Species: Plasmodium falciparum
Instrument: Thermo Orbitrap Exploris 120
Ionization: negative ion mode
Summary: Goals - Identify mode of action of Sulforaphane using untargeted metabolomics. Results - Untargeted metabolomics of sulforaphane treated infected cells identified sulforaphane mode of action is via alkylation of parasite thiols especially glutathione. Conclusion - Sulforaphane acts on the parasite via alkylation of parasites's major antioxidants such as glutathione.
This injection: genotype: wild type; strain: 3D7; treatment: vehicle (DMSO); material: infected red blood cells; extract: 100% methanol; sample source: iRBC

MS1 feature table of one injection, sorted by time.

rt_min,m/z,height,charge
3.39,261.134,3.1e5,-
3.39,273.134,3.0e5,-
3.39,591.344,3.0e5,1
3.39,272.162,2.9e5,-
3.39,70.481,2.7e5,-
3.39,547.317,2.6e5,-
3.39,227.092,2.5e5,-
3.39,259.119,2.2e5,-
3.39,564.315,1.9e5,-
3.39,226.108,1.9e5,-
3.39,229.144,1.9e5,-
3.39,134.061,1.8e5,-
3.39,243.124,1.7e5,-
3.39,213.077,1.6e5,-
3.39,215.129,1.5e5,-
3.39,180.067,1.5e5,-
3.39,257.176,1.5e5,-
3.39,210.077,1.4e5,-
3.39,186.113,1.4e5,-
3.39,257.103,1.3e5,-
3.39,171.066,1.3e5,-
3.39,245.139,1.3e5,-
3.39,211.098,1.2e5,-
3.39,128.035,1.2e5,-
3.39,269.139,1.2e5,-
3.39,239.093,1.1e5,-
3.39,438.236,1.1e5,-
3.39,201.077,9.4e4,-
3.41,695.508,3.0e5,1
3.41,569.265,2.2e5,-
3.41,143.071,1.2e5,-
3.41,117.019,1.1e5,-
3.41,649.411,9.9e4,-
3.41,192.067,9.1e4,-
3.41,157.051,8.3e4,-
3.44,116.928,2.2e5,-
3.44,143.916,2.1e5,-
3.45,697.482,8.0e4,-
3.45,785.517,6.7e4,-
3.45,184.061,6.2e4,-
3.47,170.082,1.2e5,-
3.47,165.019,7.0e4,-
3.47,255.242,6.0e4,-
3.48,169.098,1.7e5,-
3.48,716.480,6.3e4,-
3.50,310.130,1.1e5,-
3.50,752.525,7.3e4,-
3.51,739.512,5.2e5,-
3.51,770.506,6.4e4,-
3.53,201.124,1.9e5,-
3.53,134.895,9.9e4,-
3.53,894.587,6.5e4,-
3.54,286.226,5.9e4,-
3.56,164.035,1.6e5,-
3.56,130.051,6.0e4,-
3.58,190.054,1.8e5,-
3.59,96.970,1.0e5,-
3.59,802.581,9.3e4,-
3.59,829.608,7.9e4,-
3.59,818.593,5.9e4,-
3.61,96.009,1.2e5,-
3.61,74.025,8.1e4,-
3.62,267.114,9.9e4,-
3.62,255.241,6.8e4,-
3.62,281.258,6.0e4,-
3.64,101.024,1.3e5,-
3.65,638.544,8.7e4,-
3.67,283.256,1.4e5,-
3.67,359.125,7.0e4,-
3.67,93.020,6.5e4,-
3.68,377.135,6.7e4,-
3.70,85.029,8.1e4,-
3.70,113.024,6.0e4,-
3.71,125.900,1.4e5,-
3.71,93.020,8.0e4,-
3.71,255.224,7.2e4,-
3.71,761.535,6.9e4,-
3.73,187.007,2.4e5,-
3.73,136.040,1.7e5,-
3.73,281.239,6.0e4,-
3.76,513.329,3.7e5,-
3.76,729.522,3.1e5,-
3.77,283.256,1.3e5,-
3.80,469.340,7.4e4,-
3.80,119.035,6.0e4,-
3.83,833.575,6.3e4,-
3.87,123.902,3.3e5,-
3.87,105.936,9.9e4,-
3.87,255.241,5.9e4,-
3.88,88.040,1.1e5,-
3.91,611.490,7.9e4,-
3.93,73.029,1.2e5,-
3.93,756.555,6.1e4,-
3.96,93.020,8.8e4,-
3.99,132.868,7.5e4,-
3.99,593.571,6.1e4,-
4.05,283.256,1.5e5,-
4.06,353.049,9.5e4,-
4.09,636.493,8.2e4,-
4.12,639.558,1.7e5,-
4.12,283.256,1.4e5,-
4.12,102.056,1.0e5,-
4.12,689.621,9.2e4,-
4.14,94.402,6.6e4,-
4.14,770.566,6.4e4,-
4.15,103.040,8.1e4,-
4.15,655.516,5.8e4,-
4.17,792.557,5.0e5,-
4.17,726.545,8.2e4,-
4.19,71.847,1.8e5,-
4.19,700.529,1.6e5,-
4.19,632.599,1.5e5,1
4.19,594.583,6.5e4,-
4.20,650.646,5.9e4,-
4.22,255.242,7.4e4,-
4.23,832.608,6.1e4,-
4.25,731.543,2.0e5,-
4.25,138.056,1.0e5,-
4.26,82.505,9.6e4,-
4.28,71.958,7.4e4,-
4.29,217.119,1.0e5,-
4.29,187.109,6.6e4,-
4.29,131.035,6.0e4,-
4.35,664.625,6.0e4,-
4.37,640.561,8.1e4,-
4.38,281.259,6.4e4,-
4.41,732.547,6.4e4,-
4.43,634.615,1.3e5,1
4.43,672.630,1.2e5,-
4.44,674.646,1.7e5,-
4.44,283.256,1.3e5,-
4.44,1036.767,7.9e4,-
4.47,650.646,7.7e4,-
4.47,279.191,6.6e4,-
4.49,620.599,5.1e5,1
4.49,730.540,4.0e5,-
4.49,1009.748,3.0e5,-
4.49,983.732,2.6e5,-
4.49,709.610,7.1e4,-
4.49,93.020,7.0e4,-
4.50,768.556,3.9e5,1
4.50,75.007,1.3e5,-
4.50,660.630,8.2e4,-
4.52,779.580,1.7e5,-
4.54,666.540,3.8e5,-
4.54,650.636,1.2e5,-
4.54,295.183,7.1e4,-
4.55,283.256,1.2e5,-
4.55,758.571,1.1e5,-
4.57,1033.748,8.8e4,-
4.57,255.242,5.9e4,-
4.58,1010.751,1.9e5,-
4.58,1035.763,1.4e5,-
4.58,924.806,6.2e4,-
4.60,415.183,7.4e4,-
4.61,667.543,8.7e4,-
4.61,1034.751,6.8e4,-
4.64,1037.779,1.6e5,-
4.66,984.736,1.7e5,-
4.66,283.256,1.2e5,-
4.66,1008.736,7.3e4,-
4.67,987.755,1.6e5,-
4.67,632.635,9.6e4,-
4.69,622.616,8.7e4,-
4.70,283.256,1.2e5,-
4.72,93.021,8.4e4,-
4.72,957.717,5.9e4,-
4.73,1007.732,1.1e5,-
4.73,82.841,7.2e4,-
4.75,778.577,3.3e5,-
4.75,770.566,6.0e4,-
4.76,986.751,4.6e5,-
4.76,676.662,1.0e5,-
4.76,752.557,6.8e4,1
4.81,649.634,6.0e5,-
4.81,999.763,8.9e4,-
4.83,1013.778,5.0e5,-
4.83,283.256,1.1e5,-
4.83,634.651,1.0e5,-
4.83,650.646,9.9e4,-
4.83,662.646,6.9e4,1
4.83,780.588,6.3e4,-
4.89,82.729,1.8e5,-
4.89,862.618,1.7e5,-
4.89,1015.786,1.1e5,-
4.89,1000.767,6.7e4,-
4.90,1012.767,4.8e5,-
4.90,1039.794,2.0e5,-
4.90,1038.783,1.2e5,-
4.90,770.570,6.3e4,-
4.92,728.560,2.1e5,-
4.92,691.512,6.8e4,-
4.93,1014.782,3.1e5,-
4.93,675.649,9.0e4,-
4.93,297.280,5.9e4,-
4.96,283.256,1.0e5,-
4.98,82.729,1.6e5,-
5.02,1040.798,1.4e5,-
5.02,255.224,6.9e4,-
5.02,997.748,6.4e4,-
